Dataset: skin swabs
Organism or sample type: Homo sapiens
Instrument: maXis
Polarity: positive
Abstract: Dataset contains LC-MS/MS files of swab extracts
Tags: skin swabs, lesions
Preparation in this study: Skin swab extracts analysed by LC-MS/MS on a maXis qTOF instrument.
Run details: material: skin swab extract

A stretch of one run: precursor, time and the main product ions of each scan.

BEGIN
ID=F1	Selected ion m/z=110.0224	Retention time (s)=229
"peak_mz","Relative"
"87.0058","0.169"
"89.5094","0.373"
"98.5181","1.000"
"110.0218","0.981"
END

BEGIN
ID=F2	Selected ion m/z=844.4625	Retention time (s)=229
"peak_mz","Relative"
"149.1059","0.116"
"177.1119","0.126"
"193.0503","0.490"
"219.1523","0.117"
"226.1255","0.128"
"228.1098","0.134"
"237.0724","0.660"
"247.1621","0.186"
"251.0803","0.225"
"263.0835","0.176"
"270.0977","0.145"
"281.1007","0.134"
"301.1415","0.122"
"325.1247","0.199"
"327.0692","0.123"
"334.1597","0.114"
"337.2159","0.126"
"348.2041","0.131"
"370.1656","0.114"
"445.2461","0.160"
"540.2759","0.168"
"622.0313","0.131"
"662.2894","0.125"
"802.9788","0.128"
"819.4479","0.277"
"827.4235","0.228"
"842.6030","0.119"
"844.4583","1.000"
END

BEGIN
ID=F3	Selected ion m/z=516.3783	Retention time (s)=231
"peak_mz","Relative"
"101.0595","0.341"
"103.0766","0.206"
"104.0467","0.261"
"116.0748","0.195"
"121.0311","0.188"
"147.1014","0.146"
"161.1202","0.171"
"162.1152","0.135"
"209.1421","0.191"
"219.1221","0.176"
"219.1607","0.158"
"231.1234","0.165"
"261.1711","0.148"
"263.1884","0.214"
"265.1410","0.263"
"281.1125","0.146"
"281.1963","0.152"
"299.1272","0.139"
"321.2231","0.319"
"325.2356","0.167"
"360.2963","0.214"
"480.3142","0.141"
"489.2406","0.206"
"491.0960","0.184"
"499.3384","0.946"
"502.3520","0.176"
"514.3852","0.182"
"516.3711","1.000"
END

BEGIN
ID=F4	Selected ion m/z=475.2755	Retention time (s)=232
"peak_mz","Relative"
"103.0739","0.038"
"133.0865","0.202"
"135.1074","0.057"
"144.0775","0.069"
"149.0252","0.103"
"149.1064","0.047"
"155.1036","0.055"
"177.1121","0.124"
"193.0503","1.000"
"194.0532","0.156"
"195.0528","0.073"
"219.0634","0.058"
"219.1598","0.043"
"220.1079","0.047"
"232.2070","0.046"
"237.0742","0.809"
"240.0856","0.039"
"281.0967","0.047"
"286.1382","0.045"
"289.0293","0.039"
"309.7007","0.044"
"325.1385","0.046"
"458.3246","0.039"
"466.7582","0.221"
"467.2545","0.099"
"469.2407","0.091"
"469.7353","0.103"
"473.2263","0.049"
END

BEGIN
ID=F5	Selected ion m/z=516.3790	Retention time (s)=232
"peak_mz","Relative"
"91.0308","0.213"
"103.0404","0.241"
"103.0768","0.482"
"117.0629","0.235"
"147.1031","0.586"
"161.1192","0.782"
"163.1107","0.178"
"168.0150","0.210"
"187.1110","0.261"
"192.0938","0.190"
"258.1407","0.178"
"264.1846","0.357"
"321.2122","0.198"
"339.2330","0.314"
"345.1817","0.207"
"400.2678","0.229"
"411.8789","0.193"
"419.1623","0.204"
"439.2650","0.215"
"441.1727","0.272"
"456.2057","0.176"
"481.2742","0.278"
"490.2881","0.266"
"498.7209","0.235"
"499.3409","1.000"
"500.3564","0.436"
"514.3832","0.213"
"516.3784","0.564"
END

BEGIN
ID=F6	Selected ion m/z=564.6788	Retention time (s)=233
"peak_mz","Relative"
"89.0596","0.862"
"90.0653","0.153"
"131.0666","0.134"
"133.0863","1.000"
"134.0854","0.147"
"151.0688","0.245"
"177.1107","0.662"
"178.1162","0.140"
"199.1244","0.230"
"208.1282","0.187"
"221.1389","0.462"
"235.1115","0.125"
"243.1478","0.275"
"249.0416","0.134"
"251.0355","0.132"
"265.1601","0.195"
"267.0604","0.129"
"280.1431","0.124"
"283.1653","0.139"
"287.1572","0.125"
"294.1591","0.131"
"330.1313","0.142"
"363.1959","0.146"
"365.1361","0.149"
"459.2392","0.157"
"507.0710","0.128"
"520.2640","0.163"
"556.3582","0.131"
END

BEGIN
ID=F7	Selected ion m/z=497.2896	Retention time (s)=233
"peak_mz","Relative"
"89.0614","0.182"
"102.0659","0.040"
"107.0498","0.044"
"133.0833","0.096"
"149.0212","0.154"
"150.0296","0.040"
"177.1136","0.070"
"178.9371","0.045"
"188.1120","0.057"
"193.0492","1.000"
"194.0534","0.181"
"215.1270","0.071"
"221.1380","0.144"
"228.1205","0.043"
"232.1374","0.054"
"237.0741","0.401"
"238.0758","0.117"
"239.1364","0.044"
"262.1119","0.059"
"306.1401","0.047"
"325.1252","0.058"
"328.6525","0.046"
"369.1546","0.064"
"371.1879","0.049"
"409.1368","0.042"
"479.2211","0.060"
"488.7632","0.099"
"489.2838","0.063"
END

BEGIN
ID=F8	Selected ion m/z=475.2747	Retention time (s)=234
"peak_mz","Relative"
"85.0275","0.157"
"89.0587","0.174"
"133.0849","0.331"
"149.0279","0.152"
"177.1116","0.199"
"178.1119","0.298"
"193.0493","1.000"
"194.0605","0.188"
"199.0251","0.146"
"205.1142","0.170"
"212.0151","0.241"
"237.0848","0.199"
"238.0800","0.196"
"275.0898","0.135"
"279.1429","0.143"
"323.1014","0.148"
"324.6839","0.130"
"326.2178","0.177"
"331.2088","0.238"
"349.2161","0.155"
"373.1649","0.161"
"413.7192","0.188"
"414.7513","0.210"
"437.2803","0.252"
"452.2412","0.289"
"466.7422","0.179"
"469.1854","0.146"
"473.2793","0.260"
END

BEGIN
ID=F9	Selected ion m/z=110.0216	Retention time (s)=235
"peak_mz","Relative"
"78.0022","0.111"
"89.0078","0.295"
"90.0054","0.064"
"98.0162","0.177"
"99.0157","0.191"
"110.0213","1.000"
END

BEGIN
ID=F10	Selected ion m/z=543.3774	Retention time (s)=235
"peak_mz","Relative"
"87.0779","0.463"
"101.0629","0.423"
"103.0379","0.432"
"117.0915","0.375"
"131.0715","0.370"
"133.1040","1.000"
"134.1000","0.405"
"145.0184","0.418"
"147.1045","0.815"
"161.1194","0.379"
"175.1398","0.414"
"191.1268","0.467"
"193.0530","0.458"
"207.0648","0.440"
"221.1598","0.480"
"233.1569","0.454"
"235.1175","0.379"
"237.0810","0.582"
"239.1498","0.392"
"245.1801","0.370"
"249.1675","0.815"
"286.9745","0.463"
"333.1701","0.361"
"497.0188","0.449"
"498.5146","0.344"
"499.4892","0.493"
"536.0144","0.595"
"541.0444","0.511"
END

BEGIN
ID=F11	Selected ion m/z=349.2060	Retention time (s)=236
"peak_mz","Relative"
"105.0365","0.109"
"135.1207","0.093"
"174.0989","0.171"
"180.0787","0.084"
"183.1685","0.092"
"187.1121","0.305"
"188.1141","0.103"
"215.1419","0.087"
"216.0937","0.079"
"224.1218","0.092"
"247.0351","0.091"
"249.1083","0.088"
"255.1769","0.080"
"257.1959","0.143"
"267.1801","0.081"
"283.1746","0.089"
"285.1835","1.000"
"286.2028","0.101"
"287.1995","0.161"
"289.1824","0.125"
"300.1056","0.097"
"303.1898","0.103"
"315.1973","0.235"
"319.1212","0.083"
"331.1852","0.727"
"332.1945","0.231"
"333.2027","0.213"
"347.2578","0.080"
END

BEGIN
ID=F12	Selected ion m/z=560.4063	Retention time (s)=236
"peak_mz","Relative"
"87.0491","0.137"
"117.0530","0.220"
"129.0584","0.153"
"129.0887","0.166"
"133.0854","0.132"
"147.1070","0.166"
"153.0948","0.139"
"169.0991","0.135"
"174.0731","0.165"
"191.1217","0.197"
"199.1339","0.168"
"205.1440","0.148"
"225.1554","0.179"
"234.0521","0.145"
"247.1567","0.188"
"249.1486","0.127"
"263.1897","0.212"
"320.1097","0.194"
"411.1732","0.145"
"433.8667","0.153"
"466.0975","0.130"
"473.2244","0.144"
"483.2383","0.132"
"532.7211","0.181"
"543.3701","0.343"
"548.0153","0.161"
"558.3699","0.206"
"560.4019","1.000"
END

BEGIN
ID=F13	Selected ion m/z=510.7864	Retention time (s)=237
"peak_mz","Relative"
"111.0368","0.270"
"114.0679","0.241"
"133.0866","0.838"
"149.0239","0.308"
"174.1117","0.251"
"175.1019","0.241"
"177.1156","0.397"
"178.1219","0.273"
"193.0448","0.971"
"193.0555","0.920"
"221.1176","0.349"
"233.0654","0.463"
"235.0573","0.263"
"237.0795","1.000"
"251.1511","0.289"
"252.0587","0.257"
"277.1033","0.340"
"295.6914","0.244"
"297.1581","0.241"
"301.1714","0.273"
"309.1765","0.251"
"331.1780","0.292"
"363.1832","0.384"
"407.9853","0.273"
"449.2321","0.495"
"465.3153","0.267"
"508.7105","0.286"
"509.2114","0.298"
END

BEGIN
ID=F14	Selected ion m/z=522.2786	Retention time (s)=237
"peak_mz","Relative"
"117.0896","0.060"
"133.0879","0.292"
"149.0280","0.070"
"154.0573","0.066"
"175.0753","0.065"
"176.0750","0.073"
"177.1094","0.170"
"186.1226","0.056"
"193.0482","1.000"
"203.0796","0.079"
"210.1187","0.069"
"219.1236","0.108"
"221.1405","0.059"
"237.0775","0.481"
"238.0875","0.068"
"240.0948","0.089"
"271.0630","0.062"
"281.1034","0.130"
"298.1635","0.075"
"325.1233","0.124"
"328.2422","0.060"
"343.1307","0.060"
"347.1779","0.063"
"457.2039","0.101"
"460.2275","0.114"
"475.2181","0.059"
"485.2993","0.071"
"510.9967","0.089"
END

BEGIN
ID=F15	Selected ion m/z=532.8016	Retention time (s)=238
"peak_mz","Relative"
"87.0426","0.258"
"89.0625","0.163"
"117.0510","0.154"
"117.0902","0.154"
"133.0819","0.125"
"150.0318","0.086"
"175.0985","0.085"
"177.1101","0.205"
"179.1178","0.109"
"189.0520","0.083"
"191.0889","0.096"
"193.0482","1.000"
"194.0490","0.102"
"219.1006","0.080"
"221.1407","0.099"
"237.0726","0.326"
"237.1080","0.082"
"246.0806","0.083"
"247.1605","0.079"
"267.0836","0.093"
"302.1386","0.113"
"307.1211","0.101"
"331.7212","0.087"
"525.7796","0.100"
"530.2419","0.078"
"530.3445","0.249"
"531.2678","0.111"
"532.8068","0.134"
END

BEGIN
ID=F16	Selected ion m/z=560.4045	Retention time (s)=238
"peak_mz","Relative"
"89.0598","0.199"
"89.1162","0.122"
"101.0609","0.108"
"113.0569","0.119"
"118.0595","0.111"
"133.0834","0.242"
"173.0918","0.125"
"177.1129","0.312"
"193.0515","1.000"
"194.0483","0.137"
"237.0727","0.409"
"238.0831","0.186"
"243.1575","0.177"
"265.1729","0.133"
"268.1568","0.136"
"284.1212","0.115"
"313.0888","0.169"
"326.2233","0.124"
"344.2055","0.144"
"347.1677","0.119"
"353.2261","0.140"
"373.1973","0.120"
"497.7608","0.114"
"543.3834","0.280"
"547.3302","0.156"
"555.3011","0.215"
"558.4196","0.151"
"560.4066","0.391"
END

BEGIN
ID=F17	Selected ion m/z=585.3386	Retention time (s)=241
"peak_mz","Relative"
"89.0580","0.348"
"90.0641","0.080"
"133.0873","0.319"
"149.0183","0.065"
"149.0632","0.070"
"161.1244","0.083"
"177.1120","0.265"
"193.0512","1.000"
"194.0529","0.190"
"229.1449","0.071"
"237.0747","0.514"
"238.0760","0.188"
"252.1660","0.066"
"254.1427","0.106"
"281.1030","0.211"
"282.1032","0.084"
"295.6858","0.104"
"325.1321","0.272"
"328.1500","0.079"
"407.2098","0.090"
"411.2687","0.069"
"482.2544","0.073"
"576.8242","0.108"
"577.3240","0.095"
"578.3373","0.100"
"582.7458","0.113"
"583.2591","0.081"
"585.3399","0.408"
END

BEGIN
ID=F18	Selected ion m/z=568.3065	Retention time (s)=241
"peak_mz","Relative"
"130.0914","0.103"
"133.0869","0.387"
"147.1031","0.106"
"177.1081","0.336"
"193.0513","1.000"
"194.0512","0.149"
"199.1256","0.181"
"203.0677","0.108"
"237.0780","0.625"
"238.0725","0.124"
"281.1034","0.152"
"309.1857","0.150"
"335.1580","0.124"
"365.1234","0.115"
"369.1554","0.120"
"370.1511","0.111"
"388.2925","0.115"
"392.2036","0.115"
"394.7137","0.157"
"460.2224","0.111"
"465.0168","0.118"
"491.7427","0.132"
"528.2684","0.131"
"528.4857","0.110"
"550.3237","0.125"
"565.3616","0.106"
"565.7985","0.143"
"566.2822","0.231"
END

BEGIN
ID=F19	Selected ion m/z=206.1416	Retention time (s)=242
"peak_mz","Relative"
"149.0307","0.349"
"170.1194","0.650"
"172.1212","0.602"
"188.1259","1.000"
END

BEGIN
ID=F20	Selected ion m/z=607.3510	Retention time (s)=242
"peak_mz","Relative"
"89.0629","0.113"
"110.0374","0.056"
"133.0864","0.144"
"149.0160","0.046"
"177.1185","0.124"
"178.1196","0.061"
"179.1316","0.044"
"193.0519","1.000"
"194.0586","0.070"
"218.0925","0.045"
"221.1434","0.150"
"233.0768","0.048"
"237.0779","0.488"
"238.0813","0.051"
"243.1386","0.043"
"262.1201","0.078"
"276.1917","0.052"
"277.1062","0.056"
"281.0998","0.071"
"343.1177","0.047"
"393.2201","0.055"
"449.7864","0.067"
"475.2433","0.046"
"527.3522","0.042"
"576.8143","0.042"
"598.8514","0.176"
"599.3512","0.172"
"605.0435","0.048"
END

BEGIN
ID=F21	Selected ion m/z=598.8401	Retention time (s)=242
"peak_mz","Relative"
"87.0410","0.163"
"89.0610","0.211"
"124.0816","0.121"
"131.0808","0.090"
"177.0468","0.086"
"177.1148","0.143"
"193.0516","1.000"
"194.0490","0.129"
"223.1332","0.074"
"228.1229","0.115"
"237.0737","0.646"
"238.0588","0.109"
"239.1508","0.124"
"281.1038","0.213"
"318.1731","0.074"
"324.2468","0.083"
"325.1291","0.174"
"325.6693","0.090"
"349.2338","0.075"
"369.1445","0.092"
"370.1596","0.074"
"381.2349","0.080"
"398.2440","0.084"
"467.1992","0.091"
"544.8878","0.088"
"546.1408","0.074"
"597.2658","0.175"
"598.8345","0.173"
END

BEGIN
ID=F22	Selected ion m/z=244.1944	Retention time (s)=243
"peak_mz","Relative"
"95.0812","0.049"
"96.0777","0.059"
"97.1044","0.059"
"100.0641","0.056"
"107.0828","0.027"
"121.1034","0.040"
"123.1099","0.027"
"124.1055","0.051"
"163.1471","0.167"
"180.1730","0.111"
"181.1481","0.038"
"181.1713","0.027"
"190.1567","0.050"
"198.1770","0.056"
"199.1818","0.045"
"208.1688","0.063"
"209.1532","0.033"
"226.0938","0.054"
"226.1722","1.000"
"227.1226","0.029"
"227.1783","0.222"
END

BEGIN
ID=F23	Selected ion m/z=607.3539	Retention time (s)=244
"peak_mz","Relative"
"89.0623","0.333"
"110.0377","0.411"
"133.0876","0.269"
"147.1056","0.305"
"149.0243","0.366"
"177.1148","0.377"
"178.1114","0.197"
"181.1222","0.201"
"189.0470","0.195"
"193.0506","1.000"
"194.0526","0.165"
"199.0936","0.299"
"221.1380","0.182"
"237.0769","0.441"
"259.1664","0.206"
"263.0934","0.189"
"267.0332","0.220"
"309.1628","0.191"
"368.7372","0.225"
"377.1754","0.172"
"413.1858","0.275"
"461.1848","0.178"
"515.2952","0.252"
"598.8302","0.286"
"599.3342","0.256"
"601.8598","0.278"
"605.8339","0.165"
"607.3624","0.227"
END

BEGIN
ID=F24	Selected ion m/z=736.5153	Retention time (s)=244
"peak_mz","Relative"
"89.0607","0.471"
"103.0388","0.258"
"103.0763","0.176"
"133.0869","0.464"
"173.0312","0.182"
"177.1120","0.302"
"249.1667","0.135"
"265.1670","0.155"
"267.1788","0.146"
"332.0973","0.120"
"412.1692","0.175"
"426.4741","0.198"
"444.9696","0.180"
"451.2067","0.215"
"457.2711","0.131"
"487.2076","0.184"
"573.3420","0.160"
"672.3754","0.136"
"676.9631","0.135"
"682.1506","0.133"
"685.0869","0.131"
"685.6946","0.153"
"715.0751","0.155"
"729.8384","0.184"
"734.1440","0.195"
"734.4391","0.180"
"734.7889","0.122"
"736.5060","1.000"
END

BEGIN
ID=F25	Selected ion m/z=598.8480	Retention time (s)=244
"peak_mz","Relative"
"89.0607","0.428"
"96.0694","0.244"
"103.0779","0.420"
"117.0949","0.274"
"144.0734","0.315"
"149.0255","0.423"
"166.0921","0.372"
"177.1114","1.000"
"193.0501","0.708"
"237.1065","0.250"
"251.1269","0.268"
"262.1330","0.443"
"278.1950","0.393"
"295.0821","0.303"
"307.1146","0.390"
"326.1534","0.277"
"331.1758","0.265"
"358.2554","0.265"
"429.1646","0.235"
"430.0353","0.286"
"432.2762","0.303"
"482.2791","0.330"
"501.0929","0.262"
"568.7797","0.274"
"582.3566","0.366"
"595.2790","0.521"
"596.7799","0.262"
"597.3147","0.256"
END

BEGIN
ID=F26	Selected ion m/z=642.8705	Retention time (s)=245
"peak_mz","Relative"
"89.0606","0.452"
"133.0872","0.430"
"147.1023","0.334"
"149.0299","0.189"
"174.0701","0.197"
"177.1092","0.310"
"178.1193","0.189"
"193.0505","1.000"
"194.0529","0.310"
"219.1251","0.209"
"221.1434","0.270"
"231.1680","0.197"
"237.0738","0.865"
"238.0781","0.297"
"243.1162","0.241"
"251.1012","0.236"
"278.1873","0.526"
"282.1443","0.224"
"286.1447","0.189"
"391.2040","0.231"
"409.1633","0.214"
"409.1940","0.221"
"411.2173","0.219"
"545.2524","0.206"
"599.8217","0.248"
"619.8361","0.241"
"639.8230","0.319"
"641.3066","0.327"
END

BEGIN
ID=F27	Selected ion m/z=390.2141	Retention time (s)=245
"peak_mz","Relative"
"103.0686","0.387"
"120.0812","0.483"
"141.0651","0.469"
"155.0701","0.295"
"177.0872","0.333"
"191.1291","1.000"
"208.1164","0.329"
"209.1345","0.314"
"217.1047","0.251"
"231.0963","0.097"
"235.1495","0.261"
"255.0428","0.155"
"273.1922","0.469"
"279.2270","0.314"
"311.1954","0.348"
"323.1210","0.251"
"343.1889","0.309"
"345.1736","0.338"
"345.2134","0.454"
"353.2161","0.247"
"368.0949","0.237"
END

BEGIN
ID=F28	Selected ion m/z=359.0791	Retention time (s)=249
"peak_mz","Relative"
"149.0187","0.110"
"189.0500","0.056"
"190.9691","0.031"
"191.1049","0.033"
"193.0493","1.000"
"194.0511","0.052"
"197.2261","0.023"
"237.0743","0.051"
"248.2140","0.072"
"256.2281","0.042"
"257.1266","0.032"
"278.1930","0.067"
"286.8521","0.012"
"288.2350","0.041"
"306.1424","0.035"
"315.0179","0.029"
"335.1674","0.079"
"340.9865","0.022"
"341.0609","0.134"
"343.1826","0.043"
"357.1476","0.024"
"357.3154","0.049"
"359.0767","0.446"
END

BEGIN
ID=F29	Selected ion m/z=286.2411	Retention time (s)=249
"peak_mz","Relative"
"104.0709","0.159"
"105.0746","0.097"
"151.1116","0.065"
"183.1742","1.000"
"184.1779","0.181"
"216.1491","0.029"
"222.1265","0.098"
"225.1250","0.060"
"225.1458","0.096"
"226.0979","0.084"
"267.1315","0.065"
"268.2534","0.079"
"269.1769","0.095"
"286.2372","0.489"
END

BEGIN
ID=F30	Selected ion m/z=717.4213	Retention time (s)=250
"peak_mz","Relative"
"117.0920","0.241"
"133.0862","0.299"
"150.0265","0.271"
"177.1146","0.625"
"193.0529","0.898"
"219.1158","0.211"
"237.0774","1.000"
"238.0886","0.204"
"252.0637","0.231"
"252.1852","0.226"
"271.0970","0.226"
"281.1067","0.473"
"310.1391","0.229"
"326.1289","0.229"
"359.1686","0.281"
"371.1781","0.229"
"372.1959","0.244"
"425.0912","0.206"
"467.2288","0.224"
"491.1694","0.202"
"502.7462","0.281"
"550.7427","0.289"
"653.8448","0.306"
"682.3834","0.202"
"704.0732","0.246"
"707.3862","0.202"
"709.3996","0.346"
"715.3597","0.256"
END
